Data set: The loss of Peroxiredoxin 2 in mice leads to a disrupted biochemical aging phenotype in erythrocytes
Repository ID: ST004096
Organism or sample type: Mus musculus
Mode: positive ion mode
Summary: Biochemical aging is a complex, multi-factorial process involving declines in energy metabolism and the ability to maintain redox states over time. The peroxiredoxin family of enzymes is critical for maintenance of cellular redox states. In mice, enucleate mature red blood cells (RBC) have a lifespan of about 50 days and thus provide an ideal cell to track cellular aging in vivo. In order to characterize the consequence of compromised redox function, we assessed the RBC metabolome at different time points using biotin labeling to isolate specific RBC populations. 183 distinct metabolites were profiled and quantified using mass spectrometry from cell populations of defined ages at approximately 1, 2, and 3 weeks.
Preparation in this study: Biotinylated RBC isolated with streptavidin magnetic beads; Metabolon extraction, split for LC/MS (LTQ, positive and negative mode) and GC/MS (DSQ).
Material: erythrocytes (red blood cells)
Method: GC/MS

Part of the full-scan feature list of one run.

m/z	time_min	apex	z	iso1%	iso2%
135.2	15.00	1.4e5	-	-	-
159.0	15.00	1.3e5	-	-	-
95.1	15.00	1.0e5	-	-	-
431.2	15.00	9.3e4	-	-	-
195.1	15.00	8.6e4	-	-	-
338.8	15.00	7.7e4	-	-	-
221.2	15.01	2.1e5	-	-	-
129.2	15.01	1.9e5	-	-	-
340.1	15.01	1.2e5	-	-	-
132.2	15.01	1.0e5	-	-	-
55.1	15.01	8.8e4	-	-	-
93.2	15.01	7.5e4	-	-	-
299.3	15.01	6.9e4	-	-	-
121.1	15.01	1.1e5	-	-	-
96.9	15.01	7.9e4	-	-	-
206.1	15.01	3.2e5	-	-	-
194.2	15.01	1.1e5	-	-	-
249.0	15.02	1.2e5	-	-	-
67.3	15.02	7.9e4	-	-	-
278.9	15.02	8.6e4	-	-	-
81.1	15.02	7.1e4	-	-	-
103.0	15.03	7.8e4	-	-	-
265.1	15.04	2.3e5	-	-	-
203.2	15.04	6.8e4	-	-	-
192.1	15.04	1.8e5	-	-	-
489.2	15.04	9.1e4	1	43	-
177.1	15.05	1.5e5	-	-	-
353.1	15.05	7.3e4	-	-	-
219.1	15.06	7.7e4	-	-	-
414.9	15.06	1.0e5	-	-	-
340.1	15.06	7.9e4	-	-	-
328.1	15.06	7.3e4	-	-	-
133.1	15.07	2.6e5	-	-	-
284.1	15.07	1.0e5	-	-	-
148.1	15.07	1.5e5	-	-	-
179.1	15.07	8.7e4	-	-	-
325.0	15.08	2.3e5	-	-	-
279.3	15.08	1.0e5	-	-	-
279.5	15.08	7.3e4	-	-	-
134.1	15.08	6.8e4	-	-	-
204.6	15.09	1.1e5	-	-	-
210.2	15.09	7.6e4	-	-	-
278.3	15.09	6.8e4	-	-	-
203.9	15.09	7.3e4	-	-	-
223.3	15.10	7.1e4	-	-	-
329.1	15.10	7.1e4	-	-	-
354.9	15.10	1.5e5	-	-	-
178.0	15.11	7.7e4	-	-	-
71.1	15.11	7.1e4	-	-	-
203.0	15.11	6.9e4	-	-	-
146.5	15.13	1.4e5	-	-	-
72.1	15.13	2.2e5	-	-	-
221.1	15.13	2.0e5	-	-	-
251.0	15.13	1.2e5	-	-	-
430.2	15.13	1.1e5	-	-	-
203.8	15.13	9.3e4	-	-	-
356.0	15.13	9.2e4	-	-	-
340.2	15.13	9.1e4	-	-	-
134.9	15.14	1.5e5	-	-	-
205.0	15.14	1.8e5	-	-	-
204.1	15.14	1.6e5	-	-	-
105.0	15.14	8.1e4	-	-	-
93.2	15.14	7.9e4	-	-	-
163.0	15.15	7.8e4	-	-	-
340.7	15.16	3.0e5	-	-	-
195.2	15.16	8.5e4	-	-	-
129.1	15.16	6.9e4	-	-	-
189.2	15.16	1.2e5	-	-	-
190.1	15.16	1.1e5	-	-	-
178.9	15.17	6.8e4	-	-	-
192.1	15.17	1.5e5	-	-	-
116.8	15.17	7.1e4	-	-	-
279.2	15.18	9.9e4	-	-	-
266.2	15.18	8.7e4	-	-	-
96.5	15.18	1.3e5	-	-	-
400.9	15.18	8.2e4	-	-	-
253.1	15.18	9.0e4	-	-	-
328.1	15.18	9.0e4	-	-	-
146.5	15.19	1.6e5	-	-	-
222.1	15.19	8.5e4	-	-	-
118.1	15.19	7.0e4	-	-	-
325.3	15.20	1.1e5	-	-	-
103.0	15.20	7.1e4	-	-	-
205.2	15.20	2.1e5	-	-	-
190.3	15.20	1.1e5	-	-	-
210.0	15.20	8.5e4	-	-	-
295.2	15.20	8.0e4	-	-	-
204.6	15.21	1.5e5	-	-	-
119.1	15.21	1.2e5	-	-	-
146.0	15.21	7.9e4	-	-	-
96.9	15.21	6.8e4	-	-	-
266.5	15.21	1.5e5	-	-	-
326.5	15.21	9.4e4	-	-	-
329.1	15.21	8.6e4	-	-	-
203.4	15.21	7.5e4	-	-	-
280.0	15.21	1.2e5	-	-	-
59.1	15.22	1.1e5	-	-	-
251.0	15.22	9.9e4	-	-	-
327.5	15.23	9.6e4	-	-	-
399.1	15.23	8.1e4	-	-	-
145.2	15.23	7.8e4	-	-	-
219.1	15.23	7.4e4	-	-	-
135.2	15.23	1.2e5	-	-	-
132.4	15.23	8.9e4	-	-	-
71.1	15.24	6.9e4	-	-	-
401.2	15.24	8.2e4	1	34	-
266.1	15.25	8.7e4	-	-	-
299.1	15.25	7.8e4	-	-	-
129.1	15.25	9.2e4	-	-	-
280.4	15.25	2.2e5	-	-	-
55.1	15.25	7.0e4	-	-	-
313.3	15.25	6.9e4	-	-	-
339.0	15.26	8.3e4	-	-	-
146.4	15.26	1.4e5	-	-	-
131.1	15.26	1.0e5	-	-	-
189.3	15.26	8.3e4	-	-	-
428.3	15.27	8.5e4	-	-	-
95.7	15.28	1.4e5	-	-	-
211.2	15.28	8.2e4	-	-	-
77.1	15.28	7.5e4	-	-	-
264.9	15.29	1.1e5	-	-	-
415.7	15.29	8.0e4	-	-	-
135.5	15.30	8.6e4	-	-	-
89.1	15.30	7.5e4	-	-	-
55.1	15.30	6.9e4	-	-	-
132.3	15.31	1.1e5	-	-	-
134.1	15.31	1.0e5	-	-	-
196.7	15.32	1.0e5	-	-	-
96.9	15.32	8.3e4	-	-	-
190.5	15.33	1.5e5	-	-	-
340.3	15.33	1.4e5	-	-	-
56.2	15.33	7.7e4	-	-	-
220.4	15.33	7.8e4	-	-	-
71.3	15.34	7.1e4	-	-	-
249.1	15.34	1.3e5	-	-	-
268.2	15.34	9.2e4	-	-	-
81.1	15.34	6.9e4	-	-	-
163.0	15.35	7.1e4	-	-	-
431.1	15.35	8.3e4	-	-	-
326.3	15.36	1.0e5	-	-	-
248.7	15.36	6.8e4	-	-	-
72.3	15.36	2.3e5	-	-	-
77.1	15.36	7.9e4	-	-	-
222.1	15.36	7.1e4	-	-	-
430.2	15.37	8.9e4	-	-	-
194.0	15.37	7.7e4	-	-	-
121.1	15.38	7.6e4	1	15	-
398.7	15.38	7.2e4	-	-	-
266.0	15.38	6.8e4	-	-	-
503.1	15.38	8.7e4	-	-	-
430.7	15.38	8.5e4	-	-	-
163.3	15.38	8.3e4	-	-	-
149.3	15.38	7.9e4	-	-	-
220.1	15.38	6.8e4	-	-	-
149.1	15.38	1.3e5	-	-	-
179.1	15.38	7.5e4	-	-	-
328.0	15.39	7.5e4	-	-	-
221.1	15.39	2.0e5	-	-	-
354.7	15.39	1.3e5	-	-	-
329.0	15.39	7.5e4	-	-	-
205.1	15.40	1.9e5	-	-	-
339.2	15.40	8.5e4	-	-	-
72.4	15.40	3.0e5	-	-	-
148.2	15.40	1.5e5	-	-	-
253.2	15.40	7.9e4	-	-	-
344.2	15.41	7.6e4	-	-	-
219.1	15.42	9.7e4	-	-	-
71.2	15.42	8.4e4	-	-	-
95.0	15.42	7.7e4	-	-	-
428.4	15.42	8.1e4	-	-	-
189.1	15.42	7.2e4	-	-	-
356.2	15.43	9.8e4	-	-	-
297.3	15.43	6.9e4	1	27	-
325.0	15.43	2.0e5	-	-	-
72.0	15.43	1.3e5	-	-	-
401.1	15.43	8.2e4	-	-	-
129.1	15.43	7.2e4	-	-	-
430.3	15.44	9.7e4	-	-	-
119.0	15.44	1.3e5	-	-	-
192.1	15.45	1.4e5	-	-	-
279.9	15.45	1.1e5	-	-	-
253.1	15.45	7.7e4	-	-	-
417.1	15.45	6.9e4	1	42	-
118.2	15.45	7.8e4	-	-	-
210.2	15.46	1.3e5	-	-	-
219.5	15.46	7.3e4	-	-	-
265.1	15.47	1.7e5	-	-	-
146.2	15.47	1.1e5	-	-	-
194.1	15.47	7.3e4	-	-	-
190.6	15.47	2.3e5	-	-	-
204.7	15.47	1.2e5	-	-	-
117.3	15.47	6.9e4	-	-	-
135.1	15.47	1.4e5	-	-	-
145.7	15.47	1.0e5	-	-	-
97.4	15.48	7.8e4	-	-	-
326.0	15.49	1.0e5	-	-	-
279.7	15.49	9.0e4	-	-	-
197.2	15.50	8.6e4	-	-	-
103.0	15.50	7.6e4	-	-	-
95.3	15.51	1.0e5	-	-	-
96.9	15.51	6.9e4	-	-	-
339.4	15.51	8.4e4	-	-	-
132.2	15.51	7.9e4	-	-	-
357.1	15.51	6.8e4	-	-	-
251.2	15.52	1.1e5	-	-	-
195.1	15.53	8.1e4	-	-	-
280.3	15.54	1.5e5	-	-	-
190.3	15.54	1.1e5	-	-	-
189.1	15.54	8.0e4	-	-	-
325.4	15.55	1.3e5	-	-	-
204.3	15.55	1.5e5	-	-	-
71.1	15.55	9.2e4	-	-	-
429.1	15.56	2.4e5	-	-	-
295.1	15.56	7.0e4	-	-	-
118.5	15.56	6.8e4	-	-	-
356.2	15.57	9.4e4	-	-	-
117.1	15.57	9.1e4	-	-	-
210.0	15.57	7.6e4	-	-	-
146.4	15.57	1.4e5	-	-	-
223.0	15.57	7.9e4	-	-	-
130.9	15.58	8.7e4	-	-	-
96.0	15.58	2.6e5	-	-	-
149.0	15.58	9.3e4	-	-	-
132.3	15.58	8.0e4	-	-	-
430.2	15.59	1.2e5	-	-	-
163.0	15.59	8.6e4	-	-	-
250.9	15.59	7.5e4	-	-	-
77.1	15.60	6.8e4	-	-	-
277.1	15.60	7.1e4	-	-	-
253.2	15.61	1.2e5	1	23	-
354.4	15.62	7.1e4	-	-	-
400.9	15.62	7.8e4	-	-	-
329.0	15.62	7.7e4	-	-	-
415.1	15.62	1.2e5	-	-	-
192.3	15.63	1.4e5	-	-	-
179.1	15.63	8.2e4	-	-	-
249.3	15.63	7.4e4	-	-	-
177.0	15.63	2.0e5	-	-	-
414.8	15.63	1.4e5	-	-	-
222.3	15.63	8.4e4	-	-	-
205.4	15.64	1.8e5	-	-	-
148.1	15.64	1.5e5	-	-	-
71.7	15.64	8.4e4	-	-	-
96.7	15.64	7.8e4	-	-	-
239.1	15.64	7.7e4	-	-	-
220.4	15.64	9.1e4	-	-	-
97.1	15.64	7.9e4	-	-	-
204.2	15.65	9.9e4	-	-	-
280.0	15.65	9.8e4	-	-	-
264.7	15.65	9.6e4	-	-	-
145.3	15.65	9.2e4	-	-	-
89.0	15.65	7.3e4	-	-	-
190.2	15.65	1.0e5	-	-	-
399.1	15.65	7.2e4	-	-	-
103.0	15.65	6.8e4	-	-	-
280.4	15.66	1.6e5	-	-	-
121.2	15.66	7.5e4	-	-	-
328.1	15.67	1.0e5	-	-	-
284.1	15.67	7.6e4	-	-	-
339.1	15.67	9.0e4	-	-	-
279.5	15.69	9.7e4	-	-	-
204.2	15.69	8.9e4	-	-	-
431.2	15.69	6.9e4	-	-	-
95.1	15.70	8.1e4	-	-	-
190.4	15.70	1.0e5	-	-	-
269.2	15.70	7.1e4	-	-	-
357.1	15.70	1.0e5	-	-	-
114.7	15.71	8.2e4	-	-	-
267.2	15.72	2.1e5	-	-	-
428.8	15.72	1.2e5	-	-	-
415.1	15.72	1.2e5	-	-	-
339.1	15.72	8.6e4	-	-	-
210.1	15.72	9.7e4	-	-	-
118.5	15.72	8.3e4	-	-	-
266.1	15.73	8.5e4	-	-	-
268.2	15.74	7.9e4	-	-	-
326.6	15.75	9.3e4	-	-	-
251.1	15.75	1.2e5	-	-	-
324.5	15.75	1.1e5	-	-	-
266.7	15.75	1.0e5	-	-	-
294.9	15.75	7.3e4	-	-	-
89.0	15.75	7.3e4	-	-	-
220.4	15.75	6.9e4	-	-	-
222.1	15.75	1.1e5	-	-	-
339.1	15.76	9.5e4	-	-	-
354.5	15.77	9.2e4	-	-	-
266.0	15.77	7.7e4	-	-	-
279.2	15.77	7.0e4	-	-	-
219.1	15.78	7.7e4	-	-	-
280.6	15.78	1.8e5	-	-	-
55.1	15.79	8.0e4	-	-	-
223.1	15.79	6.8e4	-	-	-
339.8	15.79	1.2e5	-	-	-
194.4	15.79	7.7e4	-	-	-
132.4	15.80	9.4e4	-	-	-
190.7	15.81	1.5e5	-	-	-
194.1	15.81	7.9e4	-	-	-
59.2	15.81	7.2e4	-	-	-
96.3	15.81	1.6e5	-	-	-
356.0	15.81	1.2e5	-	-	-
145.2	15.81	9.2e4	-	-	-
163.1	15.82	1.0e5	-	-	-
204.5	15.82	1.0e5	-	-	-
356.3	15.82	8.5e4	-	-	-
197.2	15.82	8.0e4	-	-	-
210.1	15.83	9.7e4	-	-	-
134.0	15.83	7.4e4	-	-	-
117.0	15.83	7.1e4	-	-	-
190.3	15.84	9.0e4	-	-	-
134.4	15.84	7.8e4	-	-	-
118.4	15.84	7.0e4	-	-	-
115.1	15.84	8.0e4	-	-	-
265.1	15.85	1.8e5	-	-	-
119.0	15.85	1.1e5	-	-	-
399.2	15.85	9.1e4	-	-	-
189.0	15.86	7.0e4	-	-	-
357.1	15.86	7.4e4	-	-	-
249.1	15.87	1.0e5	-	-	-
195.1	15.88	8.7e4	-	-	-
163.0	15.88	7.0e4	-	-	-
295.2	15.89	1.0e5	-	-	-
88.7	15.89	7.2e4	-	-	-
429.1	15.89	2.2e5	-	-	-
340.2	15.90	1.3e5	-	-	-
115.0	15.90	7.0e4	-	-	-
312.3	15.90	1.4e5	-	-	-
430.6	15.90	6.9e4	-	-	-
279.5	15.90	8.8e4	-	-	-
190.1	15.91	1.0e5	-	-	-
132.2	15.91	7.8e4	-	-	-
205.4	15.91	2.5e5	-	-	-
129.3	15.91	1.3e5	-	-	-
415.1	15.91	9.0e4	-	-	-
83.1	15.91	8.6e4	-	-	-
416.1	15.91	7.5e4	-	-	-
268.3	15.92	7.7e4	-	-	-
252.7	15.92	6.8e4	-	-	-
95.3	15.92	1.2e5	-	-	-
57.1	15.92	7.3e4	-	-	-
269.1	15.92	7.1e4	-	-	-
148.1	15.92	1.8e5	-	-	-
339.2	15.92	9.3e4	-	-	-
71.2	15.92	8.5e4	-	-	-
78.1	15.92	7.7e4	-	-	-
97.1	15.93	7.1e4	-	-	-
310.9	15.94	2.2e5	-	-	-
355.0	15.94	1.5e5	-	-	-
55.1	15.94	1.1e5	-	-	-
253.1	15.94	9.9e4	-	-	-
343.4	15.94	8.9e4	-	-	-
194.1	15.94	1.1e5	-	-	-
195.1	15.94	7.4e4	-	-	-
134.0	15.94	7.3e4	-	-	-
283.1	15.95	2.8e5	-	-	-
205.0	15.95	1.9e5	-	-	-
57.2	15.95	8.0e4	-	-	-
357.2	15.96	8.5e4	1	28	-
431.2	15.96	7.2e4	1	45	-
149.1	15.96	1.2e5	-	-	-
131.5	15.96	7.5e4	-	-	-
188.3	15.96	6.8e4	-	-	-
146.6	15.97	2.1e5	-	-	-
401.1	15.97	9.5e4	-	-	-
280.0	15.97	1.3e5	-	-	-
326.0	15.97	1.3e5	-	-	-
309.1	15.98	1.2e5	-	-	-
163.1	15.98	9.3e4	-	-	-
310.3	15.98	9.0e4	-	-	-
96.9	15.98	8.3e4	-	-	-
297.2	15.99	9.7e4	1	31	-
265.3	15.99	8.6e4	-	-	-
264.8	16.00	1.0e5	-	-	-
399.1	16.00	7.3e4	-	-	-
176.1	16.00	7.1e4	-	-	-
205.3	16.00	1.5e5	-	-	-
131.2	16.00	9.1e4	-	-	-
205.8	16.01	2.8e5	-	-	-
309.3	16.01	2.1e5	-	-	-
339.6	16.01	8.7e4	-	-	-
219.0	16.01	8.1e4	-	-	-
417.1	16.01	7.2e4	-	-	-
221.1	16.01	2.5e5	-	-	-
95.2	16.01	8.9e4	-	-	-
77.0	16.01	7.8e4	-	-	-
430.2	16.02	1.3e5	-	-	-
265.0	16.02	9.6e4	-	-	-
309.8	16.02	8.1e4	-	-	-
340.4	16.02	1.4e5	-	-	-
177.2	16.02	1.1e5	-	-	-
284.1	16.02	8.0e4	-	-	-
251.2	16.03	7.5e4	-	-	-
415.1	16.04	1.2e5	-	-	-
176.7	16.04	9.6e4	-	-	-
266.2	16.04	8.7e4	-	-	-
119.0	16.04	1.1e5	-	-	-
265.2	16.05	1.9e5	-	-	-
324.5	16.05	1.1e5	-	-	-
117.1	16.05	8.1e4	-	-	-
278.4	16.05	6.8e4	-	-	-
194.1	16.06	8.0e4	-	-	-
